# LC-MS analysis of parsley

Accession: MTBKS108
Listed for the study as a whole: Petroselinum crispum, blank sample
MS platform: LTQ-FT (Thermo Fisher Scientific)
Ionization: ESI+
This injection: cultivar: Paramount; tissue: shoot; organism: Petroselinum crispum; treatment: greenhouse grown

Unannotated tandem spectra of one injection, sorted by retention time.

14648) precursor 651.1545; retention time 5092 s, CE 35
271.0559 100
313.1770 1
403.2458 2
433.0630 3
475.0448 3
501.0395 2
519.1194 62
565.0853 5
632.4081 1
633.3771 3

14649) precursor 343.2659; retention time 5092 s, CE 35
136.9806 3
149.1208 14
162.9861 11
177.1122 62
189.1835 5
191.1796 12
207.0490 9
225.1323 4
227.1485 14
229.0984 3
243.0731 16
245.1312 100
259.1040 17
261.2487 9
269.2007 7
287.1519 11
307.3150 4
325.3213 43

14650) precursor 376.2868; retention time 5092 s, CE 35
123.0342 8
139.0544 9
194.1033 7
241.0612 7
249.1758 7
270.6996 7
282.0436 11
283.3010 16
286.3497 6
288.0415 6
313.0934 8
317.2732 9
323.2693 9
333.3467 9
340.3777 9
341.2028 24
358.4126 100
359.3159 7

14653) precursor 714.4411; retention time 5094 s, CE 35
342.0942 14
407.4981 9
409.1802 19
423.0571 8
489.3169 22
499.3139 61
517.3173 100
548.3960 9
561.6325 12
579.1999 11
583.4029 9
601.4213 25
642.9883 12
654.0254 11
661.1413 45
678.4056 15
696.3546 29
697.1548 15

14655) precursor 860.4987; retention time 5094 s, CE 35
303.3502 3
307.2695 11
313.3206 3
501.4282 100
609.5361 4
626.1555 3
638.6161 4
645.4688 20
663.3532 6
686.8435 7
688.5368 3
690.1608 4
698.5351 6
799.7762 5
812.4825 5
824.4907 6
842.6245 10
845.0202 5

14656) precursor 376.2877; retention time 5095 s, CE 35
124.9999 12
166.0688 12
185.1707 9
252.3056 12
254.9917 14
277.0248 9
282.0677 30
298.1195 10
299.2703 12
304.1403 20
308.1975 12
319.3401 10
327.2377 17
330.7919 20
332.2666 9
341.3796 15
346.0888 12
358.3422 100

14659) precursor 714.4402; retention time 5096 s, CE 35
266.3142 13
291.2022 9
339.9970 8
374.3423 8
387.4147 9
421.0718 17
451.0941 10
477.3868 12
515.3262 12
517.3612 100
541.0231 9
601.4835 25
638.3600 9
654.5903 9
661.2534 18
670.3481 17
678.5139 15
696.5710 34

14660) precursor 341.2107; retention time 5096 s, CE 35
120.9380 5
135.0866 6
136.9543 3
149.0190 6
173.0219 3
177.0368 3
187.1263 3
203.1425 2
217.1063 5
231.1690 4
243.2071 30
245.0656 3
259.0473 4
285.1801 3
299.1992 2
305.2205 3
313.3059 2
323.1932 100

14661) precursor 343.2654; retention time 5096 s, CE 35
108.9418 4
137.0983 5
149.1529 17
163.0755 10
177.1114 61
188.9224 5
191.1967 10
207.1053 9
221.1447 4
227.1223 15
243.0920 17
244.1826 4
245.0810 100
259.1500 16
261.1661 9
269.1668 8
287.2516 11
325.2543 71

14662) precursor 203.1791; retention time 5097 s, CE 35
66.9163 1
80.9627 8
92.9792 2
95.0164 25
104.9662 20
106.9918 9
109.0457 20
111.0389 1
118.9973 43
121.0076 12
123.1194 4
133.0975 40
135.0368 3
147.0357 100
158.8951 1
161.0350 28
175.0367 30
185.0084 3

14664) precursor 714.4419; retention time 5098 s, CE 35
215.0875 22
319.2294 30
368.3854 20
452.3802 30
499.4197 24
510.3714 27
517.2581 100
520.8316 20
551.7654 19
601.4332 28
625.7105 18
643.5711 19
645.5157 44
661.7055 30
667.6135 23
688.7575 24
696.1902 50
697.2207 25

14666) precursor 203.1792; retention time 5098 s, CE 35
67.0531 2
68.9187 2
80.9106 6
93.0060 1
95.0575 26
104.9508 23
106.9888 9
109.0228 17
110.8940 2
118.9536 47
121.0496 11
123.0284 6
133.0910 42
135.0980 2
147.0111 100
161.0762 32
175.1346 29
185.0565 1

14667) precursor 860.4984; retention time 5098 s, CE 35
286.6833 4
293.0692 7
305.3727 3
381.8458 4
467.4032 4
472.1072 3
483.1920 6
487.4833 3
501.4874 100
627.2880 5
631.6420 3
645.5128 36
663.5472 13
679.2539 6
697.9763 5
780.9451 5
802.1910 3
842.2955 16

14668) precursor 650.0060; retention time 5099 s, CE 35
271.1716 100
357.3605 23
378.9337 25
393.4165 24
403.3087 25
421.3654 18
449.5306 25
475.3478 41
537.4968 25
543.1822 30
561.5323 19
589.0571 58
593.3447 50
599.2529 20
603.5070 28
630.3909 19
631.5368 90
632.3436 25

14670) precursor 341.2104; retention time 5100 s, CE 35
121.0257 4
135.0777 5
137.0155 3
149.0806 5
150.9932 3
177.0960 2
191.0887 2
217.1898 5
231.1407 4
241.0780 3
243.1853 20
245.2399 3
257.2335 3
259.2552 3
285.2744 3
299.2869 3
305.2648 4
323.2292 100

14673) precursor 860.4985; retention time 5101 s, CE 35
291.3204 3
307.0971 8
376.9529 4
395.3539 5
447.3500 4
483.3231 6
489.1843 4
501.4949 100
519.6516 4
551.3782 4
627.7203 5
630.5485 6
642.3894 3
645.5089 50
663.5296 3
786.6074 4
788.5331 5
796.9462 7

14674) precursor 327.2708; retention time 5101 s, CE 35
132.8897 4
174.9781 7
177.0927 4
183.1299 5
197.0695 4
215.1116 4
237.2204 4
249.1719 3
251.0468 20
252.9453 38
255.1179 18
269.2006 6
269.8142 7
283.2871 6
293.3069 5
297.2454 5
299.0883 4
311.1922 100

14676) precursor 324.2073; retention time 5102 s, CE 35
212.1310 3
268.1911 100
306.3497 1

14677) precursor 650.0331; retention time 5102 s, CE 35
271.1317 57
389.2893 20
421.3542 19
445.4014 46
461.0769 29
475.5610 27
477.1744 27
478.4850 30
532.4821 19
545.5923 18
558.6520 27
575.4448 51
589.0730 69
613.2368 33
617.4756 45
622.2712 24
631.3818 100
632.4178 90

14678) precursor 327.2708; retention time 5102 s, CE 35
136.8333 3
157.0407 3
174.8206 7
177.0873 3
213.2124 5
237.0886 7
239.0998 6
251.1007 25
252.9337 29
255.2106 14
269.1933 5
270.2013 4
271.0743 3
283.1140 5
297.3034 11
301.0868 6
311.2564 100
312.2285 5

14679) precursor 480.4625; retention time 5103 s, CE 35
198.1909 11
211.9900 10
237.2475 21
251.1434 9
316.0958 23
328.3998 25
339.3709 29
379.6502 8
416.4778 19
418.2179 10
419.2788 14
420.3886 25
422.3838 12
423.2640 14
431.3145 9
434.2184 16
462.2888 100
463.1840 66

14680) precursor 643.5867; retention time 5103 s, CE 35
185.9972 19
195.1072 38
295.0699 25
317.1685 40
336.2587 30
339.1082 25
340.9517 47
397.0906 34
421.0493 20
539.3188 28
550.7230 43
555.3972 40
583.2477 70
585.3371 67
596.5773 41
599.4374 21
624.8353 26
625.8410 100

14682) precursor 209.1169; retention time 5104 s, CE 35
121.0072 1
149.0453 2
150.9949 1
168.0618 40
177.0585 8
178.0974 2
181.0358 13
191.0475 3
194.0535 100

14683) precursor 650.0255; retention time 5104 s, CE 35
271.1072 100
299.3033 25
355.3995 35
457.2695 27
479.3561 46
531.3651 30
535.2744 24
537.4246 24
543.7697 34
562.2585 40
568.1292 24
575.4673 24
589.4694 24
590.4039 34
593.3566 52
613.2587 32
631.5183 88
632.4321 75

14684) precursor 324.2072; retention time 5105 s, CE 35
212.0911 3
268.1186 100
306.1825 1

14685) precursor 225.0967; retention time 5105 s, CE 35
105.0035 7
109.0150 5
123.0027 5
147.0243 6
148.9314 5
151.0820 5
161.0455 8
165.1832 9
179.1049 15
183.0472 30
183.9986 46
189.0983 15
196.9778 21
204.0757 5
207.0292 100
208.0260 10
209.1357 15
210.0961 7

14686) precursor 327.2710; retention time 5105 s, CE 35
122.9016 3
160.9541 3
171.0209 4
175.0207 11
176.9176 4
195.1343 3
229.1572 5
237.2522 8
247.1076 3
250.9471 22
252.8860 32
255.1569 14
269.2842 5
270.3146 6
283.2322 11
293.3148 6
297.0973 7
311.2809 100

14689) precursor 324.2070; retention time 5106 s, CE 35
212.0523 3
268.1523 100

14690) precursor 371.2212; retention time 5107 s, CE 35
165.1003 13
169.0396 7
214.1491 5
221.1350 5
229.1263 7
247.2707 5
253.2570 4
255.2553 7
279.2497 5
281.2920 4
297.2536 5
311.3354 6
325.1299 5
327.0956 4
352.2369 6
353.2904 100
354.9555 26
362.3445 8

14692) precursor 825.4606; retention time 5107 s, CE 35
284.9821 47
291.1211 34
449.2535 39
459.0806 39
536.3110 60
545.8826 37
563.2230 41
611.3582 36
616.5119 55
619.4854 35
647.2225 100
663.6281 54
719.5010 48
735.1896 87
764.5383 60
765.3518 54
806.9118 50
807.5433 36

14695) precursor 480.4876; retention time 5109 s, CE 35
251.1475 9
263.3283 11
314.2232 9
339.3619 16
345.3826 8
365.2232 9
379.1976 8
380.2835 18
387.3196 14
420.4038 18
422.1604 15
434.1391 9
437.4545 10
444.4737 13
445.9629 12
452.3191 7
462.4221 100
463.3585 75

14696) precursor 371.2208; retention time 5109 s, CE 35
165.1057 18
176.9827 4
209.1115 4
214.1078 5
221.2067 7
231.2554 8
239.0748 6
247.1034 4
269.0881 6
311.1990 6
325.0661 10
332.6816 6
335.1903 13
339.2811 14
343.2177 5
352.6565 29
353.3748 100
355.1212 22

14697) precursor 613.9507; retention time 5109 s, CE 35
265.2006 25
270.9869 40
309.2823 21
311.1582 20
353.3965 22
363.1484 25
441.3672 24
451.2749 19
481.4488 20
525.4315 30
540.1863 19
553.8858 17
555.4335 32
564.1247 17
568.7466 27
578.8091 30
595.3788 100
596.1705 40

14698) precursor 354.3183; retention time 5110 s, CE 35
103.0520 1
129.1052 2
148.9137 1
268.2679 1
269.2880 2
294.9706 10
311.9954 2
313.2510 100
317.3524 1
318.2910 4
330.9331 39
336.2653 80
337.2264 5

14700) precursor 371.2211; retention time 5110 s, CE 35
148.8787 4
164.9875 5
199.0661 4
213.2528 8
219.1728 5
221.1082 6
247.1232 4
253.2760 4
271.2967 4
283.0866 7
297.2653 13
324.7690 5
325.3933 10
326.6837 6
336.2805 4
339.2980 9
353.3327 100
355.0508 31

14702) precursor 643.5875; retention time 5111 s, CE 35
311.2264 22
353.2296 12
361.3251 13
362.3235 11
437.2394 26
453.3414 11
454.6689 23
511.3798 16
517.2697 21
531.3883 12
541.5590 13
555.3033 25
581.4798 13
585.2679 30
598.4443 17
609.5938 34
615.5317 23
625.2217 100

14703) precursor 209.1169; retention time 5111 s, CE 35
120.9364 2
149.1038 3
162.1370 1
167.1706 3
168.0195 42
177.0368 8
178.0464 2
181.1365 15
191.0867 3
194.0573 100

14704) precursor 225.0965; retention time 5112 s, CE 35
104.8984 11
109.0023 6
123.0170 12
147.1008 11
149.1085 5
161.1888 8
165.0581 15
166.9269 7
169.0524 9
179.0569 15
183.9976 75
189.0101 13
193.0449 9
196.9456 11
201.8093 11
207.0123 100
208.1589 10
209.0837 13

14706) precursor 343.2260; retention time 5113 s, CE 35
109.0220 3
123.0117 3
148.9671 4
163.1167 4
175.1255 3
177.1378 12
191.0515 4
221.1852 6
227.1016 4
245.1431 30
247.1316 4
259.1211 5
261.1747 3
269.0951 3
287.3332 5
307.2214 10
314.3638 3
325.2593 100

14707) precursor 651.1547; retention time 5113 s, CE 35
271.0115 89
272.1341 100
314.1691 2
337.2935 2
404.1907 2
433.1104 2
434.1625 9
475.2750 2
476.2975 4
502.0308 5
519.0224 23
520.0753 87
566.0704 7
589.5064 2
591.3190 2
595.6772 3
633.5746 6
634.3650 2

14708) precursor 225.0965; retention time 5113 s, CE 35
105.0019 11
123.0485 10
147.0139 11
161.1746 5
165.0001 21
167.0301 17
169.1834 10
179.0893 8
182.9982 36
183.9340 66
189.1183 17
197.1451 23
201.8904 6
207.0801 100
208.0742 20
209.1169 21
210.2523 5
216.2287 5

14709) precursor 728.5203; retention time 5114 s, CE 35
368.4011 33
391.4031 36
393.0712 27
398.0613 24
427.6793 25
440.3867 36
506.2248 26
531.4509 30
533.5240 30
553.4514 26
558.8944 46
575.4482 25
599.6964 100
682.4332 39
693.1988 32
709.2492 28
710.8381 71
711.6818 30

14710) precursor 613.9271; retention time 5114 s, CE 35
393.9420 36
423.3214 26
441.2106 28
453.4645 33
464.3452 21
479.0540 22
483.2861 55
485.3609 28
493.0947 31
523.2706 21
525.2240 33
536.4084 31
538.9863 31
553.4847 26
555.6487 20
582.3940 25
595.3560 100
596.3978 56

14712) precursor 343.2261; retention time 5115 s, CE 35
123.1294 2
148.9989 3
151.0786 3
163.0939 3
177.0593 10
191.2035 4
203.1790 3
221.1322 5
227.1686 3
245.0630 18
247.1884 4
258.9810 6
286.3188 2
287.2649 3
307.3740 8
314.3546 3
324.3533 23
325.2513 100

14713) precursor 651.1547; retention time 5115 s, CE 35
231.0008 2
271.0707 94
272.1245 100
277.2584 2
404.1706 2
433.2382 4
434.1920 6
475.4325 4
476.3058 5
501.3083 2
519.0925 28
520.0582 98
564.9346 2
566.0896 11
605.4705 2
615.5571 2
633.5270 6
634.4471 6

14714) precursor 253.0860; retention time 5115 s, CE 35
123.0411 11
128.8854 6
133.0066 7
140.9374 8
150.9164 100
154.9748 7
177.1151 9
182.8815 10
193.1687 4
197.0974 22
207.1092 17
209.2130 5
210.0561 4
211.1016 13
217.1559 9
225.1161 22
235.1123 55
238.1763 16

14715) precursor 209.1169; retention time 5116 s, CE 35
120.9351 1
148.9922 2
161.9734 1
167.0238 2
168.0336 38
176.9704 8
178.0614 1
179.0742 1
181.0096 15
191.0736 2
194.0107 100

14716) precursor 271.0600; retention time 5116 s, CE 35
145.0211 17
152.9853 50
174.2081 8
182.9643 8
187.1249 7
203.0543 100
211.2002 7
212.1097 7
213.2638 18
214.9563 22
225.9534 9
229.0607 45
235.2753 18
243.2121 16
252.2377 20
253.1606 70
256.1342 13
261.2941 7

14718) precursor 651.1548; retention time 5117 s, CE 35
271.0471 100
313.0930 1
403.2057 1
433.0501 5
475.1828 3
501.1837 2
519.1243 57
564.9922 5

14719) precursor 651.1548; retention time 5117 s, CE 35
271.0028 86
272.0925 88
313.0137 2
319.2573 1
403.2394 1
404.2044 3
433.1613 4
434.1431 8
476.1447 4
501.3171 2
502.1691 2
519.0373 24
520.1097 100
565.5248 2
566.2148 8
607.9301 3
633.4443 5
634.4778 2

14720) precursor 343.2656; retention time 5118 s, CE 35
109.0438 3
144.9290 3
149.0989 4
163.0254 5
174.8868 3
177.1240 11
191.2089 3
221.1331 6
243.1562 5
245.0909 24
247.3025 3
258.9515 5
269.1574 2
287.1073 5
301.1463 2
307.3714 10
324.6557 35
325.3838 100

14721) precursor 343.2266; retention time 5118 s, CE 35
122.9682 2
149.0831 3
163.0740 2
177.1380 8
191.0021 2
209.0884 2
221.2137 4
227.1875 4
243.2077 3
245.2179 15
247.2583 2
257.7844 2
259.1446 4
269.3241 3
287.1702 3
301.2842 2
307.2915 7
325.2556 100

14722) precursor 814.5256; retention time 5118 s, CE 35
272.2840 30
358.3058 43
360.1266 32
434.3032 49
477.3223 30
551.6549 66
567.3810 46
634.2654 61
652.1817 62
673.9221 48
693.6537 50
726.5167 44
756.7883 34
768.3925 100
778.1833 75
780.4406 52
795.8917 40
798.4225 39

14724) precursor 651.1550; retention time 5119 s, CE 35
271.0547 100
313.2177 1
403.2026 2
433.1057 5
475.2331 3
501.0573 2
519.0531 64
565.0867 5
632.5833 2

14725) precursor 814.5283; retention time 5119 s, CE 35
267.3316 56
349.1555 49
362.2664 61
425.3033 49
441.1422 41
453.2679 48
494.4221 47
503.0248 43
580.2070 45
606.6583 41
616.6927 45
631.3497 39
642.3959 56
740.2580 63
758.5975 52
770.2570 38
778.7112 39
796.7173 100

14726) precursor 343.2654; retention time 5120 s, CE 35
108.9765 2
123.0851 2
151.1183 2
163.1542 3
177.1613 8
203.1637 2
211.0774 2
221.2550 5
245.0596 14
246.9818 2
259.0073 3
261.1331 2
269.2861 2
287.2112 4
301.2644 3
307.2533 7
315.3318 2
325.1122 100

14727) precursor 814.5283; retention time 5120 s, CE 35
347.2308 64
443.3161 49
491.3961 35
539.3495 38
569.3602 73
607.2043 54
657.5726 82
671.5212 90
685.2253 62
701.1588 35
709.2617 42
715.0424 62
743.4813 97
744.7569 58
751.4107 66
755.5597 94
785.8778 43
797.4184 100

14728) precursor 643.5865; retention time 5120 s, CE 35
227.1916 12
241.0465 11
310.9990 18
355.3022 14
357.2489 11
384.9867 11
425.4108 18
428.6923 31
429.7393 10
455.5090 9
459.1957 11
462.3472 13
555.3168 10
567.3506 24
576.4936 17
590.4697 9
611.0533 11
625.3860 100

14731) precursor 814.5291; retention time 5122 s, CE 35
341.9120 42
367.2573 35
415.2778 25
510.5815 31
523.0847 25
553.3899 35
624.5186 82
652.2500 77
667.0052 66
680.2798 44
688.5555 52
711.6451 69
737.9356 31
738.5413 25
754.3061 73
770.6806 37
786.9464 100
796.3154 69

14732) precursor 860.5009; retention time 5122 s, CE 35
409.6577 7
451.1111 4
483.3990 6
490.7762 7
501.3804 100
550.4369 5
642.2363 8
645.3011 31
662.9103 6
663.5654 6
673.2854 5
690.2159 12
702.7178 4
728.1288 6
800.1016 13
807.2813 8
831.7660 4
842.1365 12

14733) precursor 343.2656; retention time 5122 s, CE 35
108.9974 3
149.0569 3
163.0769 4
175.0408 3
177.1006 9
191.1863 2
211.0945 2
221.1296 5
243.0071 3
245.1411 10
247.2990 4
255.2099 3
259.2912 5
269.0525 3
287.2346 4
301.1974 4
307.2804 12
325.3567 100

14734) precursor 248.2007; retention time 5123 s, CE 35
104.9932 47
109.0323 1
121.9607 100
230.0716 2

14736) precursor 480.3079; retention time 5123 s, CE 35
214.8663 1
238.0599 1
285.0447 2
338.7375 4
339.3957 73
382.3746 1
408.3762 1
419.2340 5
420.4215 3
422.3235 2
423.7341 2
435.4561 1
439.3536 1
462.3120 100
463.3308 2
464.5442 2

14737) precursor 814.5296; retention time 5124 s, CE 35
287.2265 50
374.2804 65
383.3048 39
405.2767 52
465.1432 31
521.1966 34
533.5359 38
575.5410 32
607.5599 100
631.5679 26
635.3672 28
643.9104 35
653.2432 91
659.6230 29
699.2608 37
727.4443 31
797.3484 27
798.0710 34

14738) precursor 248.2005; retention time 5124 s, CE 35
104.9581 51
109.0305 1
121.9604 100

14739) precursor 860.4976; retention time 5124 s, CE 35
269.0408 8
307.2538 8
391.1869 9
399.0651 6
501.3727 100
513.1310 7
540.5688 7
607.7148 6
610.3309 6
627.5410 8
645.3287 46
663.4645 23
682.8424 6
698.2269 16
729.7975 7
800.2894 5
809.4319 5
842.5390 17

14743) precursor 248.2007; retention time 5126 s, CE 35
104.9072 48
109.0034 2
121.9799 100
230.1772 1

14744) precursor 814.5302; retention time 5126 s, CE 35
233.2258 59
353.1731 43
407.1216 64
477.1554 60
483.4111 69
507.0832 73
545.4625 59
553.2722 41
583.3356 53
639.5081 77
641.5554 61
653.5642 64
655.3505 41
717.6328 92
727.6465 39
755.2778 89
780.0416 100
797.3342 80

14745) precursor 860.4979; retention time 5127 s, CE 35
401.3981 6
445.4570 11
457.4160 6
483.6806 9
501.3295 100
512.1241 7
520.2689 8
533.3289 9
537.4361 8
549.4283 7
552.4546 10
568.2246 10
584.3851 6
596.3073 8
643.8546 9
645.3814 50
696.3165 6
842.1674 15

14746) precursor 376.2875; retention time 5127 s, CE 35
123.0099 15
153.1901 15
155.0490 16
164.8434 19
191.0944 47
194.0490 17
208.9915 21
219.1699 17
272.1230 25
273.0731 14
288.2602 23
327.0575 22
330.3129 69
333.6648 18
340.1297 53
341.4121 57
346.4000 23
359.3051 100

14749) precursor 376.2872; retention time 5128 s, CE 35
123.0229 18
151.0408 27
164.9546 12
169.1141 27
208.9716 13
231.0482 17
299.0028 18
302.1760 16
318.0641 16
327.3914 13
330.3625 56
331.2450 19
334.3605 20
339.9968 20
341.3503 52
344.6541 14
358.2281 100
359.0255 34

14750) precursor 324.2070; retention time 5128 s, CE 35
212.1172 3
268.1512 100
306.2310 1

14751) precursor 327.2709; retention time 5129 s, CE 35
157.1570 4
161.0822 4
174.9883 4
176.9289 5
181.1186 3
185.0814 4
215.0609 6
250.8837 16
252.9352 29
255.0970 9
261.1465 6
269.2189 5
270.1600 4
283.0670 4
293.1261 4
297.2692 7
298.2580 5
311.1612 100

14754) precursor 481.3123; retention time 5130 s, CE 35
195.1670 9
237.2152 3
293.1935 4
306.7465 3
309.1363 4
333.1614 4
337.1228 6
339.4214 14
340.2747 64
349.0648 3
351.3574 6
363.3793 5
367.0326 4
385.7571 4
423.2429 8
435.5014 3
445.0710 4
463.2321 100
